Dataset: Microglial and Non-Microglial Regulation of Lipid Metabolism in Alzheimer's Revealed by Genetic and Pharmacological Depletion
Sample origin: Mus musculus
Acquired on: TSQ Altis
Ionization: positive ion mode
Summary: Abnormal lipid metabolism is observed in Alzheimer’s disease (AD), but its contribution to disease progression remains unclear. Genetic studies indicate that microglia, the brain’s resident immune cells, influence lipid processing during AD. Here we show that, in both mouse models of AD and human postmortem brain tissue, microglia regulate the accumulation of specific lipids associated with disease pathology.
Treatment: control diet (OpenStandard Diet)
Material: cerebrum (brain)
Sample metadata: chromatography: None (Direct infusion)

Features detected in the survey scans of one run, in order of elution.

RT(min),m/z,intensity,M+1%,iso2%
0.35,576.0,8.9e4,-,-
0.35,879.2,6.5e4,-,-
0.37,582.6,1.5e5,-,-
0.37,604.2,1.1e5,54,-
0.37,618.8,7.5e4,-,-
0.37,592.8,7.3e4,-,-
0.37,621.8,6.1e4,-,-
0.38,897.0,9.6e4,-,-
0.38,652.8,9.3e4,-,-
0.38,864.6,7.8e4,-,-
0.38,892.9,7.5e4,-,-
0.38,624.3,7.3e4,-,-
0.38,541.6,6.1e4,-,-
0.40,704.3,1.2e5,-,-
0.40,560.9,1.2e5,-,-
0.40,569.3,1.1e5,-,-
0.40,822.4,1.1e5,-,-
0.40,553.2,8.9e4,-,-
0.40,572.1,7.9e4,-,-
0.40,892.1,6.3e4,-,-
0.42,572.7,1.1e5,-,-
0.42,778.2,9.5e4,-,-
0.42,688.1,8.4e4,-,-
0.42,621.0,8.0e4,-,-
0.42,635.9,7.6e4,-,-
0.42,606.0,6.7e4,-,-
0.42,702.6,6.0e4,-,-
0.43,886.0,9.1e4,-,-
0.43,656.5,8.8e4,-,-
0.43,578.9,8.6e4,-,-
0.43,727.2,8.0e4,-,-
0.43,987.2,7.1e4,-,-
0.43,519.8,6.6e4,-,-
0.43,540.4,6.5e4,-,-
0.43,619.8,6.1e4,-,-
0.45,874.4,9.9e4,-,-
0.45,708.4,9.8e4,-,-
0.45,826.9,9.1e4,-,-
0.45,901.7,8.9e4,-,-
0.45,666.6,8.8e4,-,-
